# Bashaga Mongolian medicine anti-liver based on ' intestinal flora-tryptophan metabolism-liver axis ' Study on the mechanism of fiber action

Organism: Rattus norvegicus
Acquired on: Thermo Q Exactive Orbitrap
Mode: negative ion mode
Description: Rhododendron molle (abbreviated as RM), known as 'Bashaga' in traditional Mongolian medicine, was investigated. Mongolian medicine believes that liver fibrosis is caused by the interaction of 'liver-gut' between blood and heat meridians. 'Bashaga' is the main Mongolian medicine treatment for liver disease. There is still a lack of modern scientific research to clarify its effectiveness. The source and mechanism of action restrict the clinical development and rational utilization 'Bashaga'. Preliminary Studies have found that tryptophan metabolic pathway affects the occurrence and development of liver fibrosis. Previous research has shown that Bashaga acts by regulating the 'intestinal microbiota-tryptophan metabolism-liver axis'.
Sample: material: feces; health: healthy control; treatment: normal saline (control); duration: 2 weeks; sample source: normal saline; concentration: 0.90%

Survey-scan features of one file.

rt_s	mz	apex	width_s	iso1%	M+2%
185	259.0725	1.8e5	8	-	-
185	335.0807	1.7e5	8	-	-
185	189.1126	1.6e5	15	-	-
185	216.0330	1.6e5	8	-	-
185	299.1139	1.6e5	13	-	-
185	194.0452	1.5e5	13	-	-
185	339.1118	1.5e5	8	-	-
185	322.9607	1.5e5	6	-	-
185	262.0358	1.4e5	11	-	-
185	277.0754	1.4e5	15	-	-
185	194.9052	1.3e5	32	-	-
185	467.1941	1.2e5	11	-	-
185	308.0782	1.2e5	11	-	-
185	331.0855	1.2e5	15	-	-
185	459.1689	1.1e5	34	-	-
185	245.1030	1.1e5	21	-	-
185	317.0702	1.0e5	8	-	-
185	347.0805	9.9e4	11	-	-
185	199.0608	8.2e4	34	-	-
185	333.0651	6.2e4	23	-	-
185	289.0392	5.5e4	11	-	-
185	244.0284	4.3e4	8	-	-
185	377.1020	3.7e4	15	-	-
187	366.8876	3.5e5	13	-	-
187	248.0563	3.1e5	8	-	-
187	333.1016	3.1e5	11	-	-
187	201.0764	3.0e5	11	-	-
187	368.8845	3.0e5	11	-	-
187	207.0432	2.9e5	8	-	-
187	330.2037	2.9e5	8	-	-
187	296.6172	2.7e5	8	33	-
187	324.9454	2.7e5	8	-	-
187	337.0391	2.6e5	15	-	-
187	235.0646	2.6e5	17	-	-
187	190.0538	2.2e5	15	-	-
187	537.9638	1.6e5	8	-	-
187	299.0708	1.6e5	8	-	-
187	305.0703	1.6e5	32	-	-
187	300.1928	1.5e5	13	-	-
187	163.0425	1.5e5	8	-	-
187	289.0752	1.4e5	11	-	-
187	304.9632	1.0e5	13	-	-
187	277.1228	9.6e4	19	-	-
187	243.0874	9.5e4	30	-	-
187	287.1040	8.5e4	13	-	-
187	391.1060	7.9e4	21	-	-
189	237.0763	3.4e5	15	-	-
189	197.1177	3.3e5	11	-	-
189	277.1558	3.0e5	11	-	-
189	365.1273	2.9e5	13	-	-
189	262.0719	2.2e5	19	-	-
189	394.1146	2.1e5	11	-	-
189	435.2060	1.6e5	23	-	-
189	261.0882	1.5e5	15	-	-
189	240.0875	1.4e5	11	-	-
189	245.0123	1.2e5	11	-	-
189	417.1594	1.0e5	13	-	-
189	373.1769	9.9e4	9	-	-
189	557.1410	9.7e4	13	-	-
189	681.2770	7.3e4	13	-	-
189	167.0705	6.2e4	15	-	-
191	314.1070	4.2e5	9	16	-
191	321.1470	1.9e5	13	-	-
191	179.0707	1.5e5	6	-	-
191	233.1392	1.4e5	13	-	-
191	431.0442	1.3e5	17	-	-
191	323.1170	1.1e5	30	-	-
191	301.1402	1.1e5	13	-	-
191	294.0986	7.5e4	9	-	-
191	132.8991	6.9e4	45	-	-
191	378.2035	6.4e4	13	-	-
193	241.0715	3.6e5	13	-	-
193	343.0857	3.4e5	19	-	-
193	247.1548	3.1e5	13	-	-
193	361.1414	3.0e5	8	-	-
193	295.1216	2.4e5	8	-	-
193	180.0295	2.2e5	13	-	-
193	387.1098	1.6e5	26	-	-
193	359.1714	7.9e4	17	-	-
193	337.0961	7.8e4	21	-	-
195	265.1057	4.0e5	11	-	-
195	253.1081	3.2e5	11	-	-
195	135.0440	2.9e5	11	-	-
195	329.0700	2.8e5	19	-	-
195	323.0806	2.8e5	11	-	-
195	247.1186	2.3e5	11	-	-
195	427.2338	2.2e5	19	-	-
195	291.1815	2.0e5	11	-	-
195	151.0755	1.9e5	11	-	-
195	362.1458	1.7e5	8	-	-
195	215.1284	1.7e5	21	-	-
195	213.0764	1.6e5	30	-	-
195	445.1905	1.5e5	21	-	-
195	275.0597	1.5e5	11	-	-
195	425.1847	1.4e5	36	-	-
195	319.1303	1.4e5	30	-	-
195	221.0850	1.4e5	11	-	-
195	470.2608	1.2e5	15	-	-
195	249.0803	1.2e5	8	-	-
195	224.0560	1.1e5	13	-	-
195	367.1764	9.4e4	32	-	-
195	341.0701	7.4e4	11	-	-
195	411.2041	7.0e4	8	-	-
195	247.0646	6.9e4	19	-	-
195	345.1558	5.5e4	23	-	-
198	291.1020	3.8e5	9	-	-
198	331.1764	3.7e5	17	-	-
198	424.2195	3.3e5	9	44	-
198	132.0444	2.7e5	11	-	-
198	171.0655	2.6e5	13	-	-
198	482.2873	2.6e5	13	-	-
198	473.3234	2.5e5	9	-	-
198	283.0857	1.9e5	15	-	-
198	627.4088	1.8e5	9	-	-
198	317.1605	1.8e5	21	-	-
198	631.2401	1.7e5	11	-	-
198	353.1971	1.7e5	9	-	-
198	461.1485	1.7e5	13	-	-
198	505.2655	1.2e5	15	-	-
198	196.0611	1.1e5	21	-	-
198	199.0970	1.1e5	21	-	-
198	349.0961	1.1e5	36	-	-
198	355.1427	1.1e5	11	-	-
198	325.0961	1.0e5	28	-	-
198	313.1295	1.0e5	28	-	-
198	373.0958	9.6e4	23	-	-
200	239.0922	4.2e5	9	-	-
200	231.1235	3.6e5	15	-	-
200	319.2126	3.5e5	13	-	-
200	275.1502	3.1e5	9	-	-
200	333.1921	3.0e5	11	-	-
200	431.1745	3.0e5	19	-	-
200	591.2824	2.7e5	11	34	-
200	153.8676	2.7e5	19	-	-
200	377.2181	2.7e5	21	-	-
200	254.1034	2.6e5	15	-	-
200	229.1079	2.5e5	23	-	-
200	273.1346	2.4e5	21	-	-
200	349.1327	2.2e5	15	-	-
200	269.1033	1.9e5	11	-	-
200	181.0135	1.9e5	11	-	-
200	151.0390	1.9e5	13	-	-
200	258.0384	1.8e5	9	-	-
200	196.0067	1.6e5	6	-	-
200	252.0334	1.6e5	13	-	-
200	315.1450	1.6e5	23	-	-
200	633.2571	1.5e5	17	-	-
200	155.8647	1.5e5	21	-	-
200	303.1814	1.4e5	21	-	-
200	447.1694	1.4e5	40	-	-
200	464.2766	1.3e5	21	-	-
200	327.1449	1.2e5	32	-	-
200	261.1709	1.2e5	11	-	-
200	234.0565	1.2e5	11	-	-
200	545.3333	1.1e5	15	-	-
200	154.0612	9.9e4	15	-	-
200	213.1128	9.4e4	38	-	-
200	561.2729	7.7e4	13	-	-
200	465.1795	6.2e4	15	-	-
202	237.0805	3.3e5	15	-	-
202	313.1659	3.2e5	28	-	-
202	456.2824	2.1e5	13	-	-
202	393.2862	2.0e5	13	-	-
202	375.2026	2.0e5	21	-	-
202	357.0650	2.0e5	9	-	-
202	534.2931	1.9e5	6	-	-
202	346.0278	1.9e5	11	-	-
202	420.2144	1.7e5	9	-	-
202	435.2602	1.6e5	26	-	-
202	429.1950	1.3e5	11	-	-
202	439.2918	1.1e5	19	-	-
202	340.0617	1.0e5	9	-	-
202	295.6093	8.8e4	13	-	-
202	429.2125	8.7e4	19	-	-
202	261.0803	8.5e4	17	-	-
202	419.1370	8.5e4	17	-	-
202	225.0402	7.7e4	13	-	-
204	211.0971	3.0e5	11	-	-
204	423.2967	2.4e5	15	-	-
204	407.2655	2.3e5	13	-	-
204	369.2283	2.2e5	45	-	-
204	399.0839	1.8e5	11	-	-
204	498.2559	1.5e5	9	-	-
204	513.3074	1.4e5	21	-	-
204	515.3230	1.3e5	23	-	-
204	253.0713	1.3e5	13	-	-
204	377.2912	1.2e5	11	-	-
204	471.2456	1.1e5	11	-	-
204	443.1744	8.3e4	15	-	-
204	422.2031	8.1e4	11	-	-
204	214.8796	7.1e4	15	-	-
204	619.3149	6.7e4	34	-	-
204	286.1662	5.6e4	15	-	-
206	383.2079	3.5e5	36	22	-
206	385.0932	2.6e5	11	-	-
206	649.2881	2.4e5	13	-	-
206	403.1037	2.4e5	11	-	-
206	419.2110	2.3e5	21	-	-
206	297.1342	2.3e5	34	-	-
206	448.2815	2.2e5	9	-	-
206	329.1606	2.1e5	30	-	-
206	261.1131	1.9e5	19	-	-
206	347.1165	1.7e5	38	-	-
206	511.2911	1.6e5	15	-	-
206	361.1317	1.5e5	17	-	-
206	267.0908	1.5e5	21	-	-
206	543.3177	1.3e5	21	-	-
206	409.0600	1.3e5	9	-	-
206	417.2499	1.1e5	21	-	-
206	541.3021	1.1e5	26	-	-
206	569.2390	1.1e5	8	-	-
206	419.2287	8.8e4	19	-	-
206	466.2297	8.7e4	19	-	-
206	315.0902	8.7e4	34	-	-
206	371.1715	8.6e4	21	-	-
206	358.1957	8.6e4	13	-	-
206	539.2863	6.5e4	24	-	-
206	311.1152	6.1e4	30	-	-
206	615.2817	5.9e4	19	-	-
208	495.2962	3.2e5	24	24	-
208	317.1067	2.7e5	15	-	-
208	171.1018	2.6e5	8	-	-
208	429.1585	2.6e5	17	-	-
208	530.2540	2.4e5	15	-	-
208	415.1796	2.3e5	30	-	-
208	405.2497	2.2e5	32	-	-
208	347.2077	2.1e5	11	-	-
208	268.0650	2.0e5	15	-	-
208	335.1169	1.8e5	19	-	-
208	353.1273	1.8e5	15	-	-
208	337.1327	1.8e5	13	-	-
208	403.1427	1.6e5	21	-	-
208	439.2701	1.6e5	11	-	-
208	454.2664	1.6e5	30	-	-
208	494.2883	1.5e5	11	-	-
208	345.1920	1.4e5	19	-	-
208	217.1440	1.4e5	19	-	-
208	445.1532	1.2e5	21	-	-
208	341.1600	1.2e5	28	-	-
208	569.2784	1.2e5	17	-	-
208	249.0803	1.1e5	11	-	-
208	401.1636	1.1e5	15	-	-
208	399.2026	1.1e5	45	-	-
208	449.1847	9.5e4	26	-	-
208	227.0668	9.3e4	17	-	-
208	325.1299	8.7e4	26	-	-
210	283.1188	4.2e5	17	-	-
210	248.0926	3.8e5	8	-	-
210	571.2533	3.4e5	13	-	-
210	265.0753	3.0e5	11	-	-
210	299.0958	2.8e5	13	-	-
210	247.1549	2.4e5	11	-	-
210	421.1533	2.3e5	19	-	-
210	311.1501	2.0e5	30	-	-
210	339.0344	1.7e5	6	-	-
210	589.3030	1.7e5	11	-	-
210	530.3418	1.7e5	28	-	-
210	487.2922	1.3e5	13	-	-
210	433.2444	1.1e5	24	-	-
210	617.2996	1.1e5	15	-	-
210	443.1379	1.1e5	15	-	-
210	501.2167	1.0e5	26	-	-
210	371.2075	8.6e4	37	-	-
210	553.3026	7.7e4	28	-	-
210	543.2632	7.6e4	37	-	-
210	427.1430	7.4e4	17	-	-
213	357.1921	4.2e5	30	-	-
213	321.1820	3.6e5	6	-	-
213	233.0429	3.2e5	6	-	-
213	315.1815	3.2e5	41	-	-
213	264.9808	2.8e5	9	-	-
213	385.2234	2.7e5	39	-	-
213	351.2178	2.7e5	37	-	-
213	211.0608	2.6e5	15	-	-
213	653.3388	2.5e5	11	-	-
213	472.0098	2.4e5	9	-	-
213	414.0805	2.4e5	9	-	-
213	197.0813	2.3e5	15	-	-
213	255.1237	2.3e5	39	-	-
213	351.1117	2.2e5	17	-	-
213	437.2542	1.9e5	30	-	-
213	185.0812	1.8e5	23	-	-
213	327.1814	1.6e5	32	-	-
213	231.1598	1.5e5	19	-	-
213	419.2652	1.5e5	28	-	-
213	295.1184	1.5e5	19	-	-
213	381.1585	1.4e5	30	-	-
213	359.1158	1.4e5	15	-	-
213	433.1900	1.4e5	41	-	-
213	437.2210	1.3e5	13	-	-
213	417.1950	1.3e5	32	-	-
213	417.2132	1.3e5	30	-	-
213	410.2396	1.3e5	13	-	-
213	421.2809	1.2e5	32	-	-
213	493.2807	1.2e5	24	-	-
213	527.2683	9.6e4	22	-	-
213	349.1658	8.5e4	13	-	-
213	555.2636	3.9e4	13	-	-
215	291.0911	4.1e5	11	-	-
215	551.3230	1.6e5	34	-	-
215	621.2925	1.6e5	9	-	-
215	541.3383	9.6e4	30	-	-
215	435.2388	7.4e4	22	-	-
217	319.1221	3.1e5	13	-	-
217	389.1245	2.6e5	15	-	-
217	135.9699	2.4e5	22	-	-
217	267.1237	1.7e5	32	-	-
217	406.2083	1.5e5	22	-	-
217	483.2061	1.1e5	22	-	-
217	436.2555	9.0e4	28	-	-
217	289.2021	8.4e4	11	-	-
219	387.1485	4.2e5	11	-	-
219	420.2143	4.0e5	7	-	-
219	525.3073	3.5e5	28	26	-
219	411.2393	3.5e5	11	-	-
219	337.1660	2.9e5	15	-	-
219	489.2708	2.8e5	15	-	-
219	279.1238	2.6e5	15	-	-
219	401.2182	2.6e5	45	-	-
219	381.2284	2.5e5	17	-	-
219	470.2294	2.3e5	11	-	-
219	408.2241	2.2e5	11	-	-
219	575.2877	2.2e5	11	-	-
219	393.0652	2.0e5	13	-	-
219	355.1761	1.9e5	49	-	-
219	438.2711	1.8e5	19	-	-
219	419.1847	1.8e5	19	-	-
219	461.3232	1.6e5	9	-	-
219	452.2503	1.6e5	30	-	-
219	343.1764	1.5e5	26	-	-
219	499.3275	1.5e5	11	-	-
219	273.0982	1.4e5	9	-	-
219	263.1289	1.4e5	17	-	-
219	565.3202	1.4e5	11	-	-
219	293.1060	1.4e5	34	-	-
219	450.2348	1.3e5	24	-	-
219	269.1032	1.1e5	9	-	-
219	557.2786	1.1e5	19	-	-
219	544.3134	9.4e4	32	-	-
219	397.2230	9.0e4	35	-	-
219	369.1919	8.3e4	47	-	-
219	505.2814	7.9e4	26	-	-
219	486.2715	6.9e4	9	-	-
219	373.2232	5.8e4	35	-	-
221	269.1396	3.6e5	34	-	-
221	512.2688	3.1e5	9	-	-
221	373.1871	2.1e5	24	-	-
221	445.3285	1.8e5	9	-	-
221	539.3225	1.8e5	37	33	-
221	253.1444	1.8e5	20	-	-
221	419.2440	1.8e5	33	-	-
221	235.0645	1.7e5	11	-	-
221	395.2082	1.6e5	15	-	-
221	345.1351	1.3e5	11	-	-
221	483.2376	1.3e5	9	-	-
221	259.1818	1.3e5	9	-	-
221	569.3332	1.2e5	17	-	-
221	136.8621	1.2e5	26	-	-
221	325.1658	9.1e4	28	-	-
221	413.1636	8.4e4	30	-	-
221	451.2006	8.0e4	39	-	-
221	465.2492	7.8e4	39	-	-
221	603.3211	7.4e4	26	-	-
223	132.8667	4.1e5	33	-	-
223	481.3173	3.9e5	22	-	-
223	267.1603	3.3e5	22	-	-
223	515.3129	2.9e5	9	38	-
223	134.8639	2.5e5	30	-	-
223	391.2709	2.5e5	30	-	-
223	409.2233	2.3e5	26	-	-
223	325.2021	2.3e5	28	-	-
223	203.1283	2.3e5	15	-	-
223	503.3014	2.0e5	13	-	-
223	482.2612	1.6e5	13	-	-
223	277.1080	1.6e5	11	-	-
223	431.2294	1.5e5	24	-	-
223	477.2858	1.5e5	35	-	-
223	507.2967	1.4e5	26	-	-
223	257.1758	1.4e5	11	-	-
223	581.1668	1.2e5	13	-	-
223	387.2031	7.4e4	41	-	-
223	323.1503	6.3e4	24	-	-
223	267.0732	6.2e4	9	-	-
223	387.0835	5.9e4	11	-	-
225	341.1970	4.2e5	32	19	-
225	479.3016	4.1e5	20	29	-
225	341.1032	4.1e5	7	-	-
225	509.3121	3.1e5	22	26	-
225	430.2268	2.8e5	17	-	-
225	437.9732	2.8e5	9	-	-
225	485.2216	2.5e5	13	-	-
225	355.1224	2.2e5	11	-	-
225	407.3007	2.1e5	13	-	-
225	473.9498	2.0e5	9	-	-
225	537.3434	1.8e5	15	-	-
225	343.1193	1.7e5	17	-	-
225	429.2515	1.4e5	13	-	-
225	605.2981	1.4e5	11	-	-
225	537.3078	1.3e5	24	-	-
225	551.3586	1.2e5	13	-	-
